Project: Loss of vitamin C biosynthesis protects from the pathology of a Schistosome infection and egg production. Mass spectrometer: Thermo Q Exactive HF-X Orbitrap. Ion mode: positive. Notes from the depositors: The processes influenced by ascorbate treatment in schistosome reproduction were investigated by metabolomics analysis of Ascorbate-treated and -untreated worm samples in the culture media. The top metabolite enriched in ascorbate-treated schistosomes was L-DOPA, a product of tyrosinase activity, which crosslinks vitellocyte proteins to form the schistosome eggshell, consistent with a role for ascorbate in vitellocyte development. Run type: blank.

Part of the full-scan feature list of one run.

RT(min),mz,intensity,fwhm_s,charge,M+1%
12.62,294.205,4.7e4,7,-,-
12.62,148.039,4.1e4,12,-,-
12.64,414.320,1.7e5,51,-,-
12.64,200.128,9.1e4,35,-,-
12.64,160.075,8.8e4,62,-,-
12.64,253.096,8.6e4,17,-,-
12.64,322.077,7.5e4,24,-,-
12.64,433.330,7.2e4,5,-,-
12.64,77.878,4.9e4,22,-,-
12.64,127.050,4.1e4,12,-,-
12.66,171.112,1.4e6,6,1,9
12.66,167.048,8.9e4,43,-,-
12.66,299.061,6.4e4,21,-,-
12.66,100.039,6.1e4,37,-,-
12.68,213.098,8.5e5,21,1,11
12.68,175.163,5.5e5,17,-,-
12.68,175.132,3.1e5,5,-,-
12.68,175.103,2.5e5,10,-,-
12.68,212.089,1.5e5,13,-,-
12.68,114.066,1.5e5,8,-,-
12.68,370.294,1.4e5,23,-,-
12.68,207.017,1.3e5,16,-,-
12.68,118.083,1.2e5,13,-,-
12.68,194.153,1.1e5,16,-,-
12.68,72.044,1.1e5,8,-,-
12.68,89.079,1.0e5,17,-,-
12.68,98.060,1.0e5,17,-,-
12.68,132.065,9.0e4,29,-,-
12.68,145.008,8.8e4,24,-,-
12.68,114.102,8.5e4,8,-,-
12.68,698.253,6.9e4,48,-,-
12.68,166.097,6.7e4,13,-,-
12.68,516.300,5.9e4,18,-,-
12.68,77.822,4.8e4,37,-,-
12.68,77.867,4.7e4,9,-,-
12.70,171.149,1.5e6,52,-,-
12.70,106.086,7.0e5,25,-,-
12.70,162.112,2.9e5,63,-,-
12.70,546.398,2.1e5,7,-,-
12.70,212.101,1.9e5,39,-,-
12.70,175.108,1.4e5,18,-,-
12.70,125.107,1.4e5,6,-,-
12.70,114.055,1.4e5,86,-,-
12.70,124.039,1.3e5,16,-,-
12.70,175.137,1.2e5,27,-,-
12.70,175.131,1.1e5,23,-,-
12.70,206.077,9.3e4,13,-,-
12.70,354.284,8.9e4,27,-,-
12.70,202.180,8.7e4,25,-,-
12.70,70.066,7.5e4,13,-,-
12.70,170.117,7.3e4,24,-,-
12.70,151.096,6.7e4,53,-,-
12.70,256.983,6.6e4,41,-,-
12.70,476.305,6.5e4,9,-,-
12.70,133.097,6.1e4,21,-,-
12.70,94.065,5.9e4,8,-,-
12.70,173.092,5.3e4,13,-,-
12.70,265.007,5.3e4,18,-,-
12.70,226.971,4.6e4,7,-,-
12.70,139.111,4.3e4,13,-,-
12.70,131.089,4.2e4,7,-,-
12.70,108.044,4.0e4,15,-,-
12.72,228.195,1.5e5,32,-,-
12.72,76.076,5.3e4,24,-,-
12.72,157.108,5.2e4,28,-,-
12.72,235.080,5.1e4,15,-,-
12.72,119.126,4.2e4,12,-,-
12.74,213.159,1.2e5,21,-,-
12.74,212.164,9.2e4,28,-,-
12.74,340.949,8.3e4,73,-,-
12.74,300.201,7.7e4,13,-,-
12.74,145.097,7.4e4,27,-,-
12.74,239.138,5.4e4,42,-,-
12.74,356.068,4.7e4,7,-,-
12.75,104.107,2.1e5,17,-,-
12.75,175.134,1.5e5,13,-,-
12.75,195.122,1.2e5,18,-,-
12.75,127.123,1.1e5,10,-,-
12.75,139.050,6.9e4,14,-,-
12.75,166.107,6.4e4,40,-,-
12.75,344.227,5.1e4,7,-,-
12.75,179.063,4.1e4,21,-,-
12.77,175.076,5.1e5,18,-,-
12.77,113.071,2.5e5,38,-,-
12.77,252.143,1.3e5,31,-,-
12.77,225.413,1.0e5,10,-,-
12.77,193.002,9.8e4,62,-,-
12.77,212.038,9.7e4,33,-,-
12.79,96.063,2.2e5,36,-,-
12.79,175.127,1.9e5,14,-,-
12.79,138.055,8.3e4,24,-,-
12.79,95.043,5.1e4,14,-,-
12.79,209.153,4.9e4,9,-,-
12.79,393.947,4.6e4,5,-,-
12.79,241.154,4.2e4,18,-,-
12.79,181.097,3.6e4,20,-,-
12.83,104.992,1.1e5,24,-,-
12.83,155.081,8.3e4,17,-,-
12.83,448.116,7.7e4,38,-,-
12.83,82.052,4.2e4,6,-,-
12.83,103.086,3.6e4,12,-,-
12.85,313.142,2.5e5,143,-,-
12.85,170.128,2.1e5,59,-,-
12.85,97.039,2.0e5,109,-,-
12.85,175.077,1.1e5,7,-,-
12.85,382.043,8.1e4,21,-,-
12.85,118.064,7.8e4,14,-,-
12.85,122.106,6.4e4,90,-,-
12.85,175.103,6.2e4,21,-,-
12.85,164.091,6.1e4,43,-,-
12.85,145.008,5.9e4,9,-,-
12.85,392.873,5.8e4,32,-,-
12.85,452.321,5.6e4,24,-,-
12.85,160.096,5.0e4,16,-,-
12.85,245.070,4.1e4,9,-,-
12.85,173.128,4.1e4,21,-,-
12.85,263.204,3.7e4,13,-,-
12.87,142.086,5.0e4,10,-,-
12.87,226.143,4.3e4,15,-,-
12.87,184.919,3.7e4,13,-,-
12.87,77.821,3.6e4,17,-,-
12.89,212.039,6.5e4,7,-,-
12.89,244.932,5.1e4,15,-,-
12.89,216.011,3.7e4,13,-,-
12.91,124.087,2.1e5,28,-,-
12.91,150.112,8.6e4,6,-,-
12.91,118.065,7.6e4,10,-,-
12.91,236.149,7.3e4,19,-,-
12.91,213.094,6.0e4,21,-,-
12.91,93.045,5.5e4,10,-,-
12.93,123.084,2.5e5,22,-,-
12.93,346.330,2.4e5,109,-,-
12.93,154.044,9.0e4,16,-,-
12.93,469.853,7.2e4,12,-,-
12.93,338.883,6.8e4,9,-,-
12.93,239.148,6.8e4,30,-,-
12.93,190.107,6.0e4,13,-,-
12.93,94.045,5.5e4,17,-,-
12.93,518.316,4.9e4,17,-,-
12.93,454.876,4.7e4,10,-,-
12.93,556.853,4.5e4,28,-,-
12.93,96.922,4.4e4,12,-,-
12.93,161.050,4.2e4,10,-,-
12.93,256.175,4.2e4,10,-,-
12.93,536.859,3.9e4,6,-,-
12.93,357.066,3.8e4,20,-,-
12.95,101.071,9.3e4,22,-,-
12.95,225.412,8.0e4,10,-,-
12.95,170.096,5.2e4,7,-,-
12.95,453.879,5.0e4,7,-,-
12.95,772.272,4.7e4,9,-,-
12.95,209.012,4.2e4,8,-,-
12.95,111.044,4.0e4,13,-,-
12.95,108.044,3.8e4,12,-,-
12.97,372.104,7.1e4,16,-,-
12.99,165.050,6.0e5,262,1,7
12.99,175.163,9.1e4,17,-,-
12.99,393.947,6.9e4,10,-,-
12.99,159.076,5.4e4,14,-,-
12.99,352.971,5.0e4,15,-,-
12.99,562.341,4.6e4,8,-,-
12.99,315.970,4.4e4,49,-,-
12.99,161.092,4.2e4,10,-,-
13.01,212.102,1.5e5,5,-,-
13.01,157.097,6.2e4,15,-,-
13.01,554.815,4.0e4,15,-,-
13.01,572.825,3.6e4,9,-,-
13.02,80.948,7.7e4,24,-,-
13.02,545.997,4.5e4,15,-,-
13.04,295.102,1.5e5,17,-,-
13.04,118.064,6.4e4,15,-,-
13.04,606.367,5.0e4,14,-,-
13.04,168.067,3.7e4,27,-,-
13.06,87.044,6.6e4,39,-,-
13.06,199.001,6.1e4,32,-,-
13.06,72.081,5.7e4,17,-,-
13.06,117.070,5.6e4,10,-,-
13.06,228.063,5.6e4,8,-,-
13.06,139.123,5.5e4,56,-,-
13.06,314.146,5.5e4,12,-,-
13.06,317.988,3.7e4,7,-,-
13.06,552.832,3.6e4,13,-,-
13.08,128.070,5.3e5,138,-,-
13.08,189.134,1.5e5,21,-,-
13.08,170.096,5.0e4,44,-,-
13.08,156.990,4.9e4,53,-,-
13.08,376.898,3.8e4,9,-,-
13.08,432.279,3.6e4,20,-,-
13.10,175.116,2.9e5,3,-,-
13.10,130.049,2.2e5,5,-,-
13.10,147.076,1.6e5,6,-,-
13.10,172.152,1.1e5,23,-,-
13.10,634.451,5.7e4,37,-,-
13.10,356.069,5.2e4,59,-,-
13.10,185.092,5.2e4,12,-,-
13.10,133.097,4.9e4,37,-,-
13.10,235.080,3.7e4,13,-,-
13.12,175.124,1.0e5,13,-,-
13.12,158.154,6.8e4,10,-,-
13.12,388.253,6.2e4,45,-,-
